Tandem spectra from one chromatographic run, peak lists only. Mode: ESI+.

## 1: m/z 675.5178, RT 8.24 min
LARGE (> 50 %): m/z 675.515
SMALL (≤ 15 %): m/z 111.083 / 135.005 / 135.111 / 184.060 / 184.077 / 200.924 / 200.950 / 268.252 / 303.296 / 321.243 / 337.107 / 338.326 / 350.051 / 355.004 / 377.192 / 377.226 / 377.266 / 378.272 / 408.926 / 561.437

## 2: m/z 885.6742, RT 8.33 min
LARGE (> 50 %): m/z 283.011 / 885.679
SMALL (≤ 15 %): m/z 109.107 / 133.105 / 146.950 / 184.064 / 191.149 / 203.049 / 204.187 / 242.910 / 270.972 / 284.029 / 304.949 / 305.980 / 341.309 / 443.026 / 603.529 / 605.533 / 606.557 / 627.532 / 629.559 / 703.563 / 705.541 / 811.582 / 819.519

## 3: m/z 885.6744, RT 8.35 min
LARGE (> 50 %): m/z 283.020 / 885.670
MEDIUM (15–50 %): m/z 184.063
SMALL (≤ 15 %): m/z 146.984 / 197.081 / 207.995 / 226.912 / 244.977 / 282.909 / 284.017 / 286.996 / 305.983 / 341.309 / 362.923 / 606.550 / 624.186 / 627.538 / 628.526 / 759.524 / 821.601 / 827.772 / 883.436

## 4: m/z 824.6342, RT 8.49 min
LARGE (> 50 %): m/z 184.075
SMALL (≤ 15 %): m/z 146.986 / 185.081 / 222.015 / 226.943 / 627.537 / 628.499 / 638.577 / 652.586 / 654.629 / 751.514 / 762.511 / 764.573 / 765.548 / 776.600 / 809.659 / 810.601 / 811.545 / 811.590 / 813.704 / 821.643 / 822.630

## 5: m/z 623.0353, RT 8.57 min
LARGE (> 50 %): m/z 540.004 / 623.028
MEDIUM (15–50 %): m/z 331.949 / 351.962 / 393.974 / 415.967 / 455.982 / 475.981 / 477.983 / 541.001 / 558.026
SMALL (≤ 15 %): m/z 125.996 / 168.004 / 182.966 / 245.938 / 248.979 / 269.939 / 287.943 / 289.950 / 290.930 / 292.933 / 311.286 / 329.955 / 332.963 / 353.954 / 354.952 / 371.962 / 413.920 / 413.979 / 414.983 / 457.976 / 477.905 / 478.994 / 519.996 / 557.958 / 559.018

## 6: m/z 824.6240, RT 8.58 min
LARGE (> 50 %): m/z 184.075
MEDIUM (15–50 %): m/z 146.986
SMALL (≤ 15 %): m/z 185.083 / 200.958 / 222.016 / 352.919 / 627.503 / 639.569 / 640.596 / 652.609 / 751.541 / 764.527 / 764.596 / 810.604 / 811.560 / 822.600 / 824.626

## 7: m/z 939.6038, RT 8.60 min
LARGE (> 50 %): m/z 939.600
SMALL (≤ 15 %): m/z 135.005 / 146.988 / 200.956 / 226.958 / 270.985 / 283.018 / 305.977 / 306.979 / 626.590 / 627.539 / 661.414 / 751.568 / 752.517 / 810.475 / 810.602 / 811.605 / 937.588

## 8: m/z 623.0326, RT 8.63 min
LARGE (> 50 %): m/z 540.003 / 623.032
MEDIUM (15–50 %): m/z 351.954 / 393.968 / 415.963 / 455.984 / 475.991 / 477.991 / 558.020
SMALL (≤ 15 %): m/z 206.969 / 226.962 / 247.937 / 267.946 / 269.269 / 269.940 / 274.929 / 287.946 / 288.934 / 289.935 / 291.941 / 311.952 / 329.957 / 331.947 / 333.960 / 340.355 / 349.951 / 353.941 / 413.982 / 433.977 / 457.954 / 457.986 / 475.935 / 478.985 / 540.983 / 541.010 / 559.032

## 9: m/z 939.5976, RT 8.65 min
LARGE (> 50 %): m/z 939.596
MEDIUM (15–50 %): m/z 937.586
SMALL (≤ 15 %): m/z 146.981 / 184.050 / 184.074 / 200.946 / 226.953 / 270.985 / 283.018 / 284.021 / 287.001 / 298.148 / 305.942 / 305.988 / 306.976 / 315.011 / 365.734 / 430.767 / 605.549 / 627.536 / 628.574 / 681.585 / 750.595 / 751.515 / 752.536 / 776.591 / 810.536 / 810.593 / 811.624 / 937.505

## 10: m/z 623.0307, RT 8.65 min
LARGE (> 50 %): m/z 539.999 / 623.032
MEDIUM (15–50 %): m/z 125.994 / 287.948 / 331.951 / 393.971 / 415.973 / 455.982 / 457.983 / 475.987 / 477.985 / 541.010 / 558.010
SMALL (≤ 15 %): m/z 105.989 / 135.011 / 206.976 / 247.939 / 265.941 / 267.920 / 271.934 / 287.922 / 289.945 / 290.928 / 291.941 / 333.944 / 351.931 / 351.966 / 369.969 / 373.962 / 413.976 / 416.961 / 475.894 / 476.999 / 540.955 / 557.944 / 559.019

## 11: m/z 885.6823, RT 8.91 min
LARGE (> 50 %): m/z 283.018 / 885.675
MEDIUM (15–50 %): m/z 270.978
SMALL (≤ 15 %): m/z 135.005 / 146.982 / 200.956 / 202.994 / 216.927 / 226.865 / 226.931 / 226.952 / 242.942 / 265.014 / 268.059 / 282.976 / 284.013 / 286.997 / 291.901 / 305.997 / 313.178 / 477.047 / 536.817 / 556.856 / 570.841 / 605.508 / 626.883 / 627.484 / 811.620

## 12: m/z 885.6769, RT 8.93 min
LARGE (> 50 %): m/z 283.014 / 885.674
MEDIUM (15–50 %): m/z 226.950
SMALL (≤ 15 %): m/z 135.008 / 146.987 / 147.989 / 158.966 / 200.951 / 207.997 / 216.922 / 264.268 / 270.936 / 270.975 / 282.961 / 286.983 / 289.176 / 349.057 / 354.153 / 364.896 / 372.917 / 394.900 / 430.920 / 464.890 / 553.369 / 605.545 / 810.637

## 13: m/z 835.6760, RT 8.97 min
LARGE (> 50 %): m/z 146.983 / 184.074 / 226.951 / 776.596
MEDIUM (15–50 %): m/z 633.571 / 652.603 / 653.615 / 654.562 / 654.618 / 655.564 / 777.596 / 778.595 / 779.554
SMALL (≤ 15 %): m/z 135.008 / 164.997 / 200.950 / 222.018 / 244.977 / 270.974 / 289.004 / 313.177 / 359.037 / 362.934 / 368.896 / 463.214 / 649.518 / 652.455 / 653.508 / 656.562 / 747.457 / 748.457 / 778.539 / 779.491 / 779.614 / 780.530 / 780.627

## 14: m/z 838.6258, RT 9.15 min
LARGE (> 50 %): m/z 146.983 / 184.076 / 226.953
MEDIUM (15–50 %): m/z 158.969 / 207.997 / 362.916 / 633.583 / 652.586 / 655.528 / 655.572 / 777.586 / 779.537 / 779.561 / 780.567 / 836.582 / 838.636
SMALL (≤ 15 %): m/z 135.008 / 164.979 / 240.232 / 270.958 / 270.982 / 336.907 / 336.930 / 430.916 / 632.562 / 652.541 / 653.506 / 653.554 / 653.592 / 654.629 / 656.574 / 657.569 / 776.598 / 778.606 / 781.533 / 835.672

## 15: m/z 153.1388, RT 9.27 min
LARGE (> 50 %): m/z 153.141
SMALL (≤ 15 %): m/z 96.085 / 98.083 / 136.117

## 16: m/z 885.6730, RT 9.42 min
LARGE (> 50 %): m/z 885.675
MEDIUM (15–50 %): m/z 134.998 / 226.947 / 270.976 / 283.014
SMALL (≤ 15 %): m/z 158.964 / 200.949 / 205.181 / 216.917 / 260.959 / 294.914 / 314.996 / 352.907 / 362.936 / 394.886 / 406.950 / 422.943 / 430.757 / 446.893 / 490.907 / 560.846 / 586.553 / 628.495 / 769.463 / 819.491

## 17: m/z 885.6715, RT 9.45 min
LARGE (> 50 %): m/z 885.669
MEDIUM (15–50 %): m/z 226.949 / 270.977
SMALL (≤ 15 %): m/z 134.998 / 146.975 / 176.067 / 198.971 / 200.953 / 216.919 / 218.929 / 271.992 / 283.017 / 294.939 / 336.933 / 337.892 / 338.953 / 352.900 / 430.906 / 430.937 / 446.893 / 474.933 / 480.811 / 560.507 / 605.550 / 770.498

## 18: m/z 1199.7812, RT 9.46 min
LARGE (> 50 %): m/z 1199.782
SMALL (≤ 15 %): m/z 226.951 / 447.781 / 476.791 / 654.378 / 921.577 / 1197.677 / 1197.755

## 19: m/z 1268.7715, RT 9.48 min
LARGE (> 50 %): m/z 1199.779 / 1200.789
MEDIUM (15–50 %): m/z 1200.677 / 1201.772
SMALL (≤ 15 %): m/z 1199.571 / 1199.634 / 1202.784 / 1202.841

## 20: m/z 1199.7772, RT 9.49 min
LARGE (> 50 %): m/z 1199.778
SMALL (≤ 15 %): m/z 226.958 / 244.988 / 270.981 / 430.918 / 619.277 / 802.547 / 921.612 / 1197.557 / 1197.690 / 1197.775

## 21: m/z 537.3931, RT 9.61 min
LARGE (> 50 %): m/z 537.391
MEDIUM (15–50 %): m/z 135.003 / 200.953
SMALL (≤ 15 %): m/z 158.962 / 162.046 / 163.033 / 222.904 / 256.251 / 262.948 / 264.269 / 302.831 / 311.298

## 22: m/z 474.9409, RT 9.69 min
LARGE (> 50 %): m/z 135.005
MEDIUM (15–50 %): m/z 134.977
SMALL (≤ 15 %): m/z 107.976 / 133.930 / 136.008 / 200.952 / 204.056 / 270.987 / 473.326

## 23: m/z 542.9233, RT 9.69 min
LARGE (> 50 %): m/z 135.005
MEDIUM (15–50 %): m/z 134.985 / 200.949 / 270.976
SMALL (≤ 15 %): m/z 200.885 / 202.989 / 204.988 / 256.258 / 270.906 / 283.270 / 285.304 / 311.295 / 315.198 / 320.866 / 347.020 / 540.555

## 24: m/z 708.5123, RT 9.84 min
LARGE (> 50 %): m/z 495.266 / 551.332 / 607.381
MEDIUM (15–50 %): m/z 200.952 / 496.271 / 551.262 / 552.336 / 608.398 / 663.450
SMALL (≤ 15 %): m/z 132.991 / 176.051 / 190.931 / 226.961 / 236.932 / 244.898 / 298.892 / 368.851 / 371.130 / 383.120 / 439.197 / 440.196 / 495.178 / 497.276 / 506.975 / 551.154 / 552.168 / 553.336 / 606.861 / 607.242 / 607.311 / 608.291 / 608.344 / 609.374 / 664.423 / 664.460 / 665.433

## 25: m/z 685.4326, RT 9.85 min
LARGE (> 50 %): m/z 685.433

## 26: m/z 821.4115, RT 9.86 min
LARGE (> 50 %): m/z 685.436
MEDIUM (15–50 %): m/z 686.439
SMALL (≤ 15 %): m/z 146.984 / 158.100 / 184.074 / 200.948 / 216.921 / 226.943 / 270.990 / 410.857 / 685.206 / 686.370 / 687.438 / 703.446

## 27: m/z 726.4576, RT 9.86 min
LARGE (> 50 %): m/z 685.433
MEDIUM (15–50 %): m/z 686.437
SMALL (≤ 15 %): m/z 687.440

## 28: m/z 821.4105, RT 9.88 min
LARGE (> 50 %): m/z 685.432 / 686.434
MEDIUM (15–50 %): m/z 184.074 / 226.950
SMALL (≤ 15 %): m/z 120.908 / 135.005 / 156.091 / 158.919 / 158.962 / 185.065 / 185.084 / 198.971 / 200.958 / 216.932 / 218.885 / 218.926 / 244.970 / 270.971 / 285.275 / 288.999 / 298.014 / 420.875 / 651.434 / 685.273 / 686.331 / 687.428 / 819.488

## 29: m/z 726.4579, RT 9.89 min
LARGE (> 50 %): m/z 685.432
MEDIUM (15–50 %): m/z 686.435
SMALL (≤ 15 %): m/z 687.441

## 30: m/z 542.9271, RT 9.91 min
LARGE (> 50 %): m/z 135.006
MEDIUM (15–50 %): m/z 200.951 / 226.955
SMALL (≤ 15 %): m/z 102.009 / 136.010 / 158.968 / 162.060 / 174.970 / 187.000 / 256.247 / 256.270 / 270.961 / 270.988 / 284.306 / 311.294 / 336.924

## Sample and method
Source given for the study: animalia
MS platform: maXis
Preparation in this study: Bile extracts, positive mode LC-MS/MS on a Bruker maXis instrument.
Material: bile
Method: positive mode LC-MS/MS, maXis
Study: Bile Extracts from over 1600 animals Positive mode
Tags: Bile Acids, Animals, Bile Salts
